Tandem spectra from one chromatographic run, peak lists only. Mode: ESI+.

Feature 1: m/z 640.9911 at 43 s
576.9180(100%)|319.9431(95%)|350.8870(77%)|229.9538(72%)|501.7175(72%)|436.2934(70%)|474.0521(70%)|145.0224(67%)|550.9479(63%)|613.5256(63%)|482.9665(58%)|475.7681(56%)|602.0175(49%)|420.9301(47%)|563.0116(47%)|517.2356(44%)|545.6566(44%)|604.0121(44%)

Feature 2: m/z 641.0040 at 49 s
518.0146(100%)|455.9968(78%)|640.9999(73%)|522.9186(69%)|619.9567(67%)|386.8246(64%)|270.9122(62%)|456.0751(62%)|355.2799(56%)|546.8875(53%)|486.9994(51%)|521.9808(51%)|523.4224(49%)|637.9782(49%)|351.9411(47%)|387.6722(44%)|395.9551(44%)|522.8420(44%)

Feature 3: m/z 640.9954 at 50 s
640.9974(100%)|343.9724(50%)|500.9373(47%)|228.9765(46%)|428.8222(38%)|436.7209(38%)|377.9669(37%)|129.9379(36%)|212.9219(35%)|602.0181(35%)|434.0468(32%)|557.1346(32%)|233.0583(31%)|582.0117(31%)|233.9066(29%)|611.9186(29%)|247.9762(28%)|637.9061(27%)

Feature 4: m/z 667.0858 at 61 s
622.0264(100%)|623.0402(13%)|374.9590(11%)|581.5137(11%)|351.9766(10%)|476.0045(10%)|650.0114(9%)|125.8603(9%)|229.9215(8%)|630.7446(8%)|245.9303(8%)|540.0026(8%)|352.9522(7%)|227.9263(7%)|319.0061(7%)|524.3936(7%)|439.7004(6%)|416.9825(6%)

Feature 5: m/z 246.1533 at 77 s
140.1052(100%)|84.0805(34%)|203.1376(25%)|124.1423(9%)|227.1402(9%)|129.1064(8%)|130.0858(7%)|113.0758(7%)|184.9710(7%)|153.1269(7%)|228.9875(7%)|181.0123(6%)|230.1105(6%)|189.1304(6%)|119.0917(6%)|154.0913(5%)|176.9270(5%)|202.8941(5%)

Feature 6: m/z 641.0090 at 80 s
641.0073(100%)|602.0139(57%)|521.9968(27%)|270.9883(25%)|531.5728(22%)|312.9816(20%)|518.0189(20%)|393.9847(20%)|397.9624(19%)|638.5010(18%)|321.9767(18%)|594.8060(18%)|232.9772(16%)|245.9352(16%)|625.6887(16%)|268.9796(15%)|600.1171(15%)|328.9322(14%)

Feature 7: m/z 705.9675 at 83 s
644.0094(100%)|603.0414(17%)|631.9314(10%)|576.8929(8%)|685.9816(7%)|309.9471(7%)|397.7978(7%)|491.6971(7%)|582.0109(7%)|602.0278(7%)|312.9208(6%)|508.4843(6%)|568.9175(6%)|99.1171(6%)|645.0086(6%)|408.0794(6%)|429.8100(6%)|359.2403(6%)

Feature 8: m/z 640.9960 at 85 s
602.0250(100%)|479.9776(56%)|416.9533(41%)|254.9744(37%)|433.9902(37%)|377.7750(36%)|543.8804(36%)|163.9220(32%)|331.0030(32%)|334.1292(32%)|246.9226(30%)|561.8044(30%)|616.2626(30%)|351.9345(29%)|442.9983(29%)|269.9369(27%)|373.9565(27%)|465.7599(26%)

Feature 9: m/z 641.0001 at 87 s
602.0288(100%)|583.4508(98%)|622.0173(85%)|506.2130(70%)|360.0905(61%)|572.8471(59%)|427.0900(57%)|636.0047(57%)|566.3662(56%)|541.7363(52%)|617.9406(52%)|239.0994(44%)|249.2602(44%)|523.8664(44%)|582.4108(44%)|244.9114(43%)|579.9301(43%)|601.9969(43%)

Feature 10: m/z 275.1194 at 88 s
259.1151(100%)|251.0491(29%)|259.2093(28%)|252.9558(26%)|231.0931(24%)|252.9220(22%)|201.9680(21%)|107.0867(18%)|204.9291(16%)|193.0214(15%)

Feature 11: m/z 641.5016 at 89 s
602.0293(100%)|622.6946(43%)|490.2521(32%)|517.9967(30%)|332.8462(28%)|371.9650(27%)|607.0588(27%)|512.7698(25%)|632.7286(25%)|196.9487(23%)|246.9208(23%)|393.9706(23%)|502.9053(23%)|356.0808(22%)|494.9048(20%)|525.1835(19%)|578.6254(18%)|603.0141(18%)

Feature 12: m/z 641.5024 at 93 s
602.0265(100%)|551.1679(58%)|380.4137(56%)|585.6133(50%)|477.0872(46%)|448.4026(44%)|516.9446(44%)|497.0332(40%)|271.9814(37%)|489.4782(37%)|542.0006(37%)|246.9275(35%)|487.6965(35%)|404.0193(33%)|575.9507(33%)|353.9518(31%)|436.9656(31%)|516.7395(31%)

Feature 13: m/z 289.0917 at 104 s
289.0910(100%)|265.7689(9%)|83.0849(9%)|227.2015(8%)|206.9167(7%)|249.0806(7%)|232.0859(6%)|234.7647(6%)|245.0725(6%)|266.9379(5%)|231.0909(4%)

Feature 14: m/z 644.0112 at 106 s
644.0134(100%)|641.0115(15%)|538.0143(6%)|349.9668(5%)|601.1569(5%)|612.6788(5%)|318.9917(4%)|489.8916(4%)|514.8960(4%)|355.0099(4%)|453.1774(4%)|336.0715(4%)|641.4419(4%)|527.6752(4%)|433.8666(3%)|640.9308(3%)|219.0912(3%)|504.8412(3%)

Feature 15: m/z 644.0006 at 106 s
641.0012(100%)|602.0302(53%)|642.0099(40%)|371.9689(36%)|228.9995(30%)|560.9747(27%)|573.5164(26%)|422.1952(25%)|558.8575(25%)|342.7852(23%)|353.9570(23%)|506.1538(22%)|207.9529(21%)|641.5068(21%)|384.7582(20%)|584.8868(20%)|357.2198(19%)|634.7157(18%)

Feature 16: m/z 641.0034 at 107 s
602.0176(100%)|170.8530(36%)|489.7574(32%)|523.4108(30%)|458.0000(28%)|290.9245(27%)|472.9117(27%)|525.7587(27%)|412.8463(26%)|207.9612(25%)|357.2235(24%)|440.5327(24%)|586.7375(24%)|269.9352(23%)|540.0069(22%)|581.9600(21%)|503.9879(20%)|584.3190(20%)

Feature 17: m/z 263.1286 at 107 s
261.1302(100%)|244.9695(5%)|239.0090(5%)|147.1199(4%)|195.0019(4%)

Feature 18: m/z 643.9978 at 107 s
602.0264(100%)|641.0080(41%)|190.9975(30%)|585.0161(27%)|246.9211(25%)|431.9943(23%)|352.9346(23%)|620.0020(23%)|488.7455(22%)|583.9665(21%)|258.9680(20%)|463.3615(20%)|311.2281(19%)|402.8618(19%)|641.9861(19%)|493.9205(19%)|341.9327(18%)|351.9643(18%)

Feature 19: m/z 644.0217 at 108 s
602.0216(100%)|641.0099(69%)|641.4498(48%)|312.0245(40%)|521.9927(30%)|508.8681(29%)|514.9505(28%)|204.0919(27%)|441.1202(27%)|560.3188(27%)|563.9366(27%)|247.9253(26%)|464.4991(25%)|622.0334(25%)|623.2366(25%)|90.9759(24%)|433.0845(24%)|641.4973(24%)

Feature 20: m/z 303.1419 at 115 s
303.1375(100%)|185.0147(10%)|172.8921(10%)|256.8671(8%)|212.9486(8%)|283.9676(8%)|263.0753(6%)|278.0065(6%)|203.1419(5%)

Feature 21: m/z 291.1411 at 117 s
291.1373(100%)|259.1109(32%)|258.0908(8%)|271.9796(8%)|275.0417(8%)|289.0996(8%)|289.0703(7%)|220.8868(6%)|260.1212(6%)|171.0082(6%)|267.0205(6%)

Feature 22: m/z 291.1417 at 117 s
291.1415(100%)|259.1151(65%)|260.1182(15%)|125.0797(11%)|227.1919(9%)|259.0818(9%)|244.9367(7%)|287.8797(6%)|110.8972(6%)|140.0682(6%)|268.9654(6%)|262.9327(6%)|250.8961(5%)|287.1595(5%)

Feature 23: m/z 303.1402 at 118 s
303.1416(100%)|272.0082(13%)|301.1620(7%)|137.9619(6%)|218.8647(5%)|226.0175(5%)|222.9422(5%)|273.0917(5%)|125.0707(4%)

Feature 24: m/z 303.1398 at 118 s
303.1422(100%)|181.0599(8%)|148.9730(7%)|242.1244(7%)|273.0910(6%)|289.1102(6%)|196.0892(6%)|221.8692(6%)|125.0976(5%)|266.1587(5%)|227.1151(5%)|301.1129(4%)|200.9870(4%)

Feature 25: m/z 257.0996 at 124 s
257.0990(100%)|140.1070(10%)|157.1346(7%)|184.0221(4%)|140.0679(3%)|143.1106(3%)|84.0835(3%)|197.0997(3%)|237.1834(3%)|197.1534(3%)|232.9582(3%)|239.1565(3%)|188.8715(3%)|133.0841(3%)|241.1584(2%)|197.0526(2%)|220.8778(2%)

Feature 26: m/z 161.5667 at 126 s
126.0425(100%)|139.0503(69%)|135.0476(66%)|119.0008(57%)|113.0352(44%)|157.9656(39%)|102.9542(37%)|148.0535(37%)|127.0539(36%)|100.0265(33%)|139.9791(27%)|137.0014(23%)

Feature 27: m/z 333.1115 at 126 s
333.1164(100%)|275.1074(16%)|314.9005(9%)|329.8604(8%)|260.0139(8%)|87.0415(7%)|96.0537(7%)|254.1739(7%)|317.1138(7%)|213.8906(6%)|291.0630(6%)|207.0544(6%)|233.0717(6%)|223.1027(6%)|180.9948(5%)|265.0900(5%)|228.2061(4%)

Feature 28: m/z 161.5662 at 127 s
139.0526(100%)|126.0440(45%)|148.0535(37%)|104.0311(24%)|100.9901(17%)|146.9084(17%)|117.0313(15%)|126.0285(14%)|128.0106(14%)|157.0200(14%)|145.0176(13%)|138.9964(12%)|115.0071(11%)|142.9945(11%)|113.0350(10%)|124.9940(10%)|119.0033(8%)

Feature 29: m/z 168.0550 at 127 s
168.0531(100%)|126.0428(31%)|84.9571(21%)|148.0633(14%)|162.0077(12%)|139.0510(10%)|146.0440(9%)|113.0310(8%)|139.0300(8%)|148.0443(8%)|150.9909(7%)|102.9702(7%)|145.0192(7%)|143.9953(6%)|107.0712(6%)|150.0529(6%)|141.1403(6%)|136.9560(5%)

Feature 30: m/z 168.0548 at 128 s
168.0532(100%)|139.0513(18%)|148.0555(16%)|84.9606(11%)|147.0348(8%)|125.9821(7%)|124.0863(7%)|139.9896(6%)|126.0469(5%)|155.0451(5%)|151.0948(5%)|113.0353(4%)|154.0559(4%)|162.9899(4%)|103.0365(4%)|145.0146(2%)|154.0037(2%)|143.9940(2%)

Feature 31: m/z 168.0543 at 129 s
168.0548(100%)|139.0512(14%)|126.0445(12%)|84.9618(7%)|163.0263(5%)|151.0960(5%)|137.0145(4%)|125.9819(3%)|139.9855(3%)|149.9775(3%)|160.9885(3%)|126.9507(3%)|133.0331(2%)|149.0202(2%)|119.0004(2%)|126.9905(2%)|162.0039(2%)|82.9370(2%)

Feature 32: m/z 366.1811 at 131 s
347.1694(100%)|366.1822(72%)|348.1682(23%)|321.1358(20%)|322.1200(14%)|352.1193(12%)|200.9874(11%)|202.8851(11%)|235.1526(10%)|262.9899(9%)|277.0865(8%)|314.7907(8%)|168.9195(7%)|359.2385(7%)|324.1943(7%)|335.2487(7%)|346.2029(7%)|361.9331(6%)

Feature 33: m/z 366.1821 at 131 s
347.1678(100%)|366.1825(45%)|348.1650(24%)|348.2003(11%)|349.1747(9%)|141.0867(7%)|268.9352(6%)|178.0544(6%)|330.9438(6%)|177.0077(5%)|322.1308(5%)|321.1310(5%)|165.0667(5%)|197.0808(5%)|229.0643(5%)|277.0975(5%)|270.9220(4%)|358.1115(4%)

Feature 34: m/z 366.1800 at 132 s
347.1646(100%)|348.1695(21%)|366.1753(17%)|335.0123(5%)|349.1666(5%)|122.1025(5%)|234.9502(3%)|329.0088(3%)|243.0582(3%)|340.2346(3%)|128.0718(3%)|230.1166(3%)|258.0745(3%)|347.6918(2%)|160.9754(2%)|311.0020(2%)|319.1107(2%)|135.0840(2%)

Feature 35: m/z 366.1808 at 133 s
347.1669(100%)|366.1823(49%)|348.1658(11%)|306.2274(9%)|326.0957(8%)|208.9696(8%)|349.1749(7%)|151.0994(7%)|207.0787(6%)|342.8992(6%)|235.0321(5%)|255.1332(5%)|348.1361(5%)|174.9556(5%)|209.0747(5%)|364.1959(5%)|361.0159(4%)|347.1053(4%)

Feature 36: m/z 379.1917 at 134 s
379.1946(100%)|361.1433(70%)|377.1461(26%)|361.0994(14%)|176.0697(13%)|90.0660(12%)|260.8849(12%)|137.0292(11%)|294.9932(11%)|174.0808(11%)|294.8696(10%)|219.0501(9%)|253.0939(9%)|133.9677(7%)|239.1332(7%)|361.1823(7%)|164.9148(7%)|375.6516(7%)

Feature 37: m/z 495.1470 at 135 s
495.1479(100%)|178.9234(13%)|348.9109(12%)|378.2326(12%)|278.0894(11%)|336.8541(11%)|376.2119(11%)|365.8894(11%)|429.9190(11%)|422.8113(10%)|436.9964(9%)|233.9383(9%)|395.0949(9%)|350.9371(8%)|450.9483(8%)|327.1529(8%)|350.8676(8%)|434.0214(8%)

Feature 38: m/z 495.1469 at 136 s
495.1483(100%)|376.2029(11%)|375.2040(10%)|429.2664(9%)|478.2819(7%)|350.8347(6%)|416.1987(6%)|347.1678(6%)|290.9715(5%)|493.1980(5%)|250.9787(5%)|270.9342(5%)|364.0114(5%)|453.1549(5%)|239.0849(4%)|243.1217(4%)|391.1487(4%)|229.0802(4%)

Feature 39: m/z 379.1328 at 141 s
377.1398(100%)|379.1345(71%)|319.1376(20%)|204.0972(6%)|261.1236(5%)|377.1988(5%)|84.0813(4%)|193.0743(4%)|318.9021(4%)|145.0644(4%)|247.0844(4%)|173.9973(4%)|251.0720(4%)|331.0887(3%)|230.9385(3%)|333.7009(3%)|347.0860(3%)|295.1469(3%)

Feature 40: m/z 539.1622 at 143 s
539.1700(100%)|419.2294(11%)|537.1710(11%)|375.2056(10%)|420.2337(7%)|237.1031(6%)|107.9528(6%)|441.1483(5%)|202.9325(5%)|505.9288(5%)|233.1369(5%)|469.7184(5%)|419.1663(5%)|271.0181(4%)|81.0675(4%)|279.1161(4%)|349.9866(4%)|178.1205(4%)

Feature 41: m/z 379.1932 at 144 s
379.1915(100%)|377.1429(48%)|319.1376(20%)|348.1641(12%)|347.1674(11%)|362.9857(10%)|369.0081(9%)|325.0098(7%)|197.0463(7%)|355.1985(7%)|377.0385(7%)|256.9185(7%)|198.9934(6%)|331.2221(6%)|179.0187(6%)|234.0659(6%)|237.1067(5%)|312.8382(5%)

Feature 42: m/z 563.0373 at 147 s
293.0133(100%)|294.0135(15%)|295.0146(11%)|407.7671(4%)|311.0222(4%)|380.7374(3%)|271.0303(3%)|292.0412(3%)|85.0700(3%)|433.9641(3%)|131.0844(3%)|434.1028(3%)|336.6861(3%)|393.2094(3%)|449.1748(3%)|220.0845(3%)|294.9812(3%)|424.2333(3%)

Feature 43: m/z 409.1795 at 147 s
407.1884(100%)|409.1828(61%)|275.1079(4%)|363.1571(3%)|305.1583(3%)

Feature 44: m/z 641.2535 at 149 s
371.2264(100%)|133.0856(34%)|89.0593(21%)|372.2346(20%)|156.0113(14%)|271.0310(13%)|177.1118(13%)|221.1359(6%)|134.0883(4%)|327.2071(3%)|371.1514(3%)|602.0270(3%)|158.0218(3%)|641.2449(3%)|370.8727(3%)|272.0267(2%)|373.2307(2%)|233.1070(2%)

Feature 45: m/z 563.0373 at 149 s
293.0140(100%)|481.2571(15%)|294.0185(10%)|443.1045(10%)|295.0102(9%)|482.2615(7%)|271.0366(7%)|271.0159(6%)|241.0875(5%)|145.0992(5%)|292.9129(4%)|339.0250(4%)|520.0478(4%)|293.0919(4%)|434.0895(4%)|212.0742(4%)|485.1549(4%)|461.9866(3%)

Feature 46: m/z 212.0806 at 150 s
212.0802(100%)|207.0537(17%)|138.0318(11%)|169.0493(11%)|201.0748(10%)|155.0168(8%)|196.1301(8%)|139.0497(8%)|161.0656(8%)|147.0348(7%)|129.9707(6%)|148.0826(6%)|108.0414(5%)|114.9465(5%)|138.0885(5%)|124.0738(5%)|195.0455(5%)

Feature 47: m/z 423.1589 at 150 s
421.1700(100%)|423.1582(49%)|363.1729(17%)|331.2149(5%)|207.0538(5%)|214.0369(5%)|300.9044(5%)|133.0173(4%)|279.1364(4%)|291.1098(4%)|189.0413(4%)|321.1255(3%)|214.1114(3%)|292.1115(3%)|357.2024(3%)|420.4279(3%)|121.1017(3%)|305.1535(3%)

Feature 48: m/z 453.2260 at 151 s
453.2284(100%)|435.2248(37%)|451.2260(9%)|231.1660(8%)|277.1041(8%)|409.1627(7%)|87.0425(7%)|436.2308(7%)|451.1971(6%)|274.9513(6%)|221.0330(6%)|281.7338(6%)|423.0151(6%)|308.1703(5%)|323.2190(5%)|212.9583(5%)|366.1479(5%)|220.0050(5%)

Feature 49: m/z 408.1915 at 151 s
408.1937(100%)|349.1831(64%)|350.1800(11%)|391.1858(5%)|389.2171(3%)|244.9903(3%)|369.0807(3%)|331.1993(3%)|251.0350(3%)|264.9036(3%)

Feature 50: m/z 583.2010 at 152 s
583.1978(100%)|463.2466(26%)|562.3031(11%)|89.0596(11%)|372.2518(10%)|391.0527(10%)|197.0456(8%)|204.0604(8%)|567.2842(8%)|193.0149(8%)|242.0959(8%)|443.1031(8%)|494.0091(8%)|145.1025(7%)|283.0903(7%)|365.1108(7%)|391.1858(7%)|483.0394(7%)

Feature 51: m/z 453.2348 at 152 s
435.2178(100%)|451.2139(81%)|436.2191(49%)|251.0853(25%)|426.0929(24%)|233.0723(21%)|254.0386(19%)|254.1332(18%)|410.9873(18%)|245.9380(18%)|305.1581(17%)|207.0560(15%)|273.0662(14%)|296.9103(13%)|298.0956(12%)|389.2155(12%)

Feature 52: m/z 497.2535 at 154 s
497.2571(100%)|453.2046(61%)|479.2441(36%)|233.0698(13%)|480.2581(10%)|495.2417(8%)|353.2192(8%)|251.0836(7%)|277.0950(7%)|454.2051(7%)|157.9895(6%)|87.0400(5%)|410.1766(5%)|361.1812(4%)|495.3036(4%)|133.0901(4%)|303.1063(4%)|494.1312(4%)

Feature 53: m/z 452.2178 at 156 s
452.2191(100%)|393.2099(59%)|394.2122(8%)

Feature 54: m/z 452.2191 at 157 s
452.2187(100%)|393.2104(64%)|394.2101(7%)

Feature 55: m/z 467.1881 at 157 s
465.1941(100%)|407.1906(14%)|132.0957(5%)|145.0227(4%)|451.2055(4%)|277.1035(4%)|306.1451(4%)|204.9263(4%)|260.0577(4%)|247.0849(4%)|201.0841(4%)|227.1035(3%)|266.9060(3%)|93.0690(3%)|409.1710(3%)|307.0327(3%)|274.9290(3%)|287.1142(3%)

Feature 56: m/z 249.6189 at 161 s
227.1038(100%)|233.0690(49%)|207.0517(43%)|205.0899(29%)|183.0778(29%)|161.0642(28%)|189.0395(26%)|240.1180(14%)|126.0456(13%)|145.0182(11%)|163.0273(11%)|228.0949(10%)|184.0812(8%)|172.0900(8%)|207.0898(7%)|226.9563(7%)|181.0495(7%)|189.2241(6%)

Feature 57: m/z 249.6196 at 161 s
227.1048(100%)|161.0653(68%)|207.0542(35%)|145.0165(28%)|233.0688(27%)|189.0444(25%)|183.0784(24%)|205.0908(21%)|228.1076(9%)|174.0742(9%)|89.0614(8%)|139.0514(7%)|148.0574(7%)|242.9086(7%)|248.0974(7%)|112.0745(6%)|119.0462(6%)|205.0464(6%)

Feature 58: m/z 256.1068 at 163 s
256.1087(100%)|227.1055(18%)|235.0924(16%)|138.0310(13%)|203.0709(13%)|176.9828(12%)|218.1088(11%)|147.0369(9%)|196.0783(9%)|183.0795(8%)|148.0576(8%)|249.0465(8%)|205.0868(8%)|207.0610(8%)|239.0590(8%)|91.0214(7%)|125.0971(7%)|159.0801(7%)

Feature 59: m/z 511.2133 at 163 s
509.2203(100%)|511.2112(64%)|452.2129(11%)|451.2211(10%)|333.1612(8%)|448.2501(8%)|251.0792(6%)|216.0235(6%)|403.9434(6%)|478.3491(5%)|451.1830(5%)|508.9869(5%)|393.1923(5%)|424.1859(5%)|319.1432(4%)|244.0581(4%)|173.0101(4%)|347.7449(4%)

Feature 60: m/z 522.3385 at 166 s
503.3059(100%)|520.3325(89%)|133.0854(41%)|89.0594(38%)|504.3091(21%)|177.1117(20%)|505.3135(6%)|221.1379(5%)|522.3391(5%)|87.0436(4%)|134.0886(3%)|265.1634(3%)|459.2814(3%)|309.1897(2%)|327.1990(2%)

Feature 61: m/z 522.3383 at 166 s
503.3060(100%)|520.3326(98%)|133.0857(52%)|89.0594(50%)|504.3089(23%)|177.1111(22%)|221.1369(7%)|522.3417(6%)|505.3131(5%)|87.0442(4%)|134.0890(3%)|309.1900(3%)|265.1643(3%)|415.2533(2%)|459.2780(2%)|131.0698(2%)|283.1741(2%)|485.2960(2%)

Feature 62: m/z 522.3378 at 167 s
503.3062(100%)|520.3320(91%)|133.0855(49%)|89.0595(45%)|504.3094(21%)|177.1119(19%)|221.1381(6%)|505.3093(5%)|522.3399(5%)|265.1645(4%)|134.0888(3%)|309.1897(3%)|459.2790(3%)|87.0443(3%)|90.0623(2%)|353.2166(2%)|415.2549(2%)

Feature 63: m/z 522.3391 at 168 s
503.3052(100%)|520.3329(95%)|89.0595(48%)|133.0856(44%)|504.3073(22%)|177.1114(19%)|221.1379(6%)|505.3116(6%)|522.3342(5%)|87.0439(5%)|265.1633(4%)|459.2790(3%)|175.0975(3%)|309.1902(3%)|371.2239(2%)|90.0633(2%)|134.0875(2%)

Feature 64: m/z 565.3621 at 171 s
547.3318(100%)|133.0856(45%)|89.0594(43%)|565.3617(40%)|548.3358(26%)|177.1118(18%)|221.1368(5%)|549.3390(5%)|265.1647(3%)|353.2140(2%)|503.3052(2%)|87.0438(2%)|309.1898(2%)|131.0706(2%)

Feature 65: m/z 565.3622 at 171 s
547.3317(100%)|133.0856(45%)|565.3615(44%)|89.0596(40%)|548.3347(26%)|177.1112(19%)|549.3370(7%)|221.1383(6%)|87.0440(5%)|309.1912(3%)|265.1642(3%)|134.0900(3%)|131.0701(3%)|353.2158(2%)

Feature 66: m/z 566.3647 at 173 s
564.3593(100%)|547.3324(63%)|89.0593(39%)|133.0856(35%)|177.1113(15%)|548.3362(15%)|566.3634(5%)|221.1388(4%)|265.1635(3%)|549.3348(3%)|87.0437(3%)|353.2165(2%)

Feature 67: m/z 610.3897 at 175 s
608.3855(100%)|591.3580(42%)|89.0595(24%)|133.0856(24%)|592.3641(13%)|177.1120(10%)|610.3932(7%)|593.3630(3%)|221.1383(3%)|265.1660(2%)

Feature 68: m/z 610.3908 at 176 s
608.3853(100%)|591.3584(44%)|133.0854(32%)|89.0595(28%)|592.3607(12%)|177.1122(11%)|610.3908(6%)|87.0439(3%)|221.1387(3%)|134.0893(2%)|265.1632(2%)|593.3622(2%)

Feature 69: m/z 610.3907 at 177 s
608.3861(100%)|591.3588(42%)|133.0855(24%)|89.0598(22%)|592.3624(13%)|177.1121(11%)|610.3907(7%)|593.3682(3%)|221.1383(3%)

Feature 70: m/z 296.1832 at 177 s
89.0601(100%)|133.0848(87%)|177.1089(31%)|102.0678(19%)|155.0971(19%)|124.0806(16%)|146.0953(14%)|134.0896(13%)|221.1393(12%)|80.0526(10%)|283.1682(6%)|199.1208(5%)|226.9720(5%)|107.0698(4%)|250.1874(4%)|165.1051(4%)|240.2099(4%)|291.0688(4%)

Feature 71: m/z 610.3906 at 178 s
608.3846(100%)|591.3585(42%)|133.0855(35%)|89.0590(27%)|177.1105(14%)|592.3605(9%)|610.3889(8%)|87.0434(5%)|131.0697(3%)|221.1397(3%)|134.0897(3%)|178.1161(2%)|309.1897(2%)

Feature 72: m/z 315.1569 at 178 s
315.1573(100%)|133.0856(15%)|251.0802(14%)|207.0559(13%)|89.0584(10%)|189.0456(10%)|210.1160(8%)|240.1142(7%)|218.0945(6%)|125.0269(6%)|295.1367(5%)|313.1361(5%)|174.0748(5%)|196.0985(5%)|177.1139(5%)|293.1400(5%)|291.1149(4%)|303.1158(4%)

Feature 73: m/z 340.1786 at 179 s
340.1786(100%)|133.0855(3%)|89.0602(3%)|210.1138(2%)|338.1689(2%)|277.1013(1%)|337.6688(1%)|303.0343(1%)|233.1319(1%)|178.1193(1%)|278.1147(1%)|155.0580(1%)|90.0625(1%)|196.0877(1%)|142.0397(1%)|281.0445(1%)|229.1033(1%)|213.0046(1%)

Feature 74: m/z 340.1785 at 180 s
340.1788(100%)|338.1731(4%)|89.0580(3%)|87.0456(1%)|188.1030(1%)|337.6777(1%)|338.6715(1%)|166.0897(1%)|189.0445(1%)|337.6532(1%)|330.6898(1%)|133.0850(1%)|80.0549(1%)|90.0636(1%)|177.1121(1%)|337.1613(1%)|163.0224(1%)|329.6921(1%)

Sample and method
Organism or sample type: Homo sapiens
Acquired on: maXis
Study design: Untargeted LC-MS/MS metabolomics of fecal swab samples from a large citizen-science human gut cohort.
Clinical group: unhealthy (not otherwise specified)
Extract: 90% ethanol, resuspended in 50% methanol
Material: feces
Data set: AmericanGut3K dataset
